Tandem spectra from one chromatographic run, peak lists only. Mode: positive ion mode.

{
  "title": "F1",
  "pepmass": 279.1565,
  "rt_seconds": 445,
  "mzs": [279.1566],
  "intensities": [10000]
}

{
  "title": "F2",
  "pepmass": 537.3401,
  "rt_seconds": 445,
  "mzs": [279.1567,280.1604,281.1721,282.1746],
  "intensities": [10000,1888,3235,296]
}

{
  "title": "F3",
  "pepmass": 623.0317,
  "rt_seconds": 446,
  "mzs": [125.9917,269.9366,287.9476,289.9443,290.9284,329.9589,331.9556,349.9636,351.9619,391.9758,393.9715,395.9660,413.9769,415.9732,455.9882,457.9852,475.9944,477.9908,540.0064,541.0085,558.0177,621.3434,623.0309],
  "intensities": [878,1229,1143,1996,1618,1077,3150,981,2022,902,4920,1307,2823,2076,3134,1109,3397,4728,9012,1247,2509,1247,10000]
}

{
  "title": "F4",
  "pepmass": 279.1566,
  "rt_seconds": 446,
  "mzs": [131.0168,279.1564],
  "intensities": [117,10000]
}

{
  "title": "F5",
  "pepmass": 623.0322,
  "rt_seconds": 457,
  "mzs": [125.9912,269.9373,274.9325,289.9436,290.9275,311.9490,331.9530,351.9612,393.9704,413.9771,415.9739,455.9882,475.9959,477.9908,540.0059,558.0165,623.0321],
  "intensities": [1827,1195,933,1511,1258,1110,2703,1560,4129,2074,1960,3158,2984,4771,6572,2990,10000]
}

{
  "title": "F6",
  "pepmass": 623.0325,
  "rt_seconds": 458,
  "mzs": [125.9918,269.9357,274.9342,289.9427,290.9255,329.9590,331.9553,351.9605,352.9438,353.9557,393.9719,395.9661,413.9767,415.9724,455.9864,475.9935,477.9893,540.0060,558.0148,623.0313],
  "intensities": [831,1017,830,1659,870,1248,2584,1715,1122,1108,4295,924,2273,1743,2653,2559,5260,9052,3100,10000]
}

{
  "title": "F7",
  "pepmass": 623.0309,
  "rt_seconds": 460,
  "mzs": [267.9413,269.9369,289.9423,331.9534,333.9505,351.9614,353.9571,393.9698,413.9753,415.9716,455.9876,475.9930,477.9903,540.0067,541.0132,558.0193,623.0308],
  "intensities": [905,1202,1267,2523,960,1877,1153,3009,1971,1355,2652,2260,4303,6945,1139,2425,10000]
}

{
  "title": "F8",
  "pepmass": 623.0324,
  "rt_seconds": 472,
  "mzs": [125.9915,274.9301,287.9459,289.9427,295.1156,295.2258,329.9584,331.9548,333.9496,351.9627,353.2286,353.9561,393.9713,413.9780,415.9749,455.9865,475.9955,477.9900,540.0060,558.0148,623.0294],
  "intensities": [1345,1067,1219,1703,5652,1188,1358,2289,962,2205,3192,893,3244,2331,2064,4078,2901,3428,8294,2935,10000]
}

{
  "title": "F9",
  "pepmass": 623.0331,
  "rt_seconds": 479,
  "mzs": [125.9913,186.9633,269.9348,274.9298,287.9485,289.9424,290.9292,291.9378,311.9488,331.9538,351.9601,393.9703,413.9778,415.9726,455.9868,457.9821,475.9950,477.9901,540.0062,558.0192,623.0313],
  "intensities": [903,710,1041,772,781,1236,790,1186,893,2305,1743,3795,2809,1729,2807,866,3127,4250,7059,2822,10000]
}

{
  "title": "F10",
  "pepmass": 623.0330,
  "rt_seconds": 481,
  "mzs": [125.9913,269.9373,274.9326,289.9431,290.9274,291.9376,309.9521,311.9484,329.9568,331.9548,333.9496,351.9601,353.9557,373.9678,393.9709,413.9759,415.9750,455.9873,457.9844,475.9936,477.9892,540.0066,541.0079,558.0167,623.0331],
  "intensities": [1761,1088,746,1732,1148,1306,867,918,1228,2941,1250,1395,1076,952,4779,2794,1784,3463,950,3039,4157,8569,1175,3982,10000]
}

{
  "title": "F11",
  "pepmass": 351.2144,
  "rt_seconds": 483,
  "mzs": [349.1982,351.2139],
  "intensities": [2045,10000]
}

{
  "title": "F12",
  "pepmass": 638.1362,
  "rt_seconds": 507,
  "mzs": [85.0281,305.1735,307.1878,346.0209,347.0230,348.0190,638.1349],
  "intensities": [313,331,640,10000,1692,729,1763]
}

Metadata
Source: Burkholderia cenocepacia
Mass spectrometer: impact II
Sample: strain: K56-2; method: positive mode, impact II; medium: synthetic CF sputum medium (SCFM2); genotype: hmgA mutant (pyomelanin-producing)
Dataset: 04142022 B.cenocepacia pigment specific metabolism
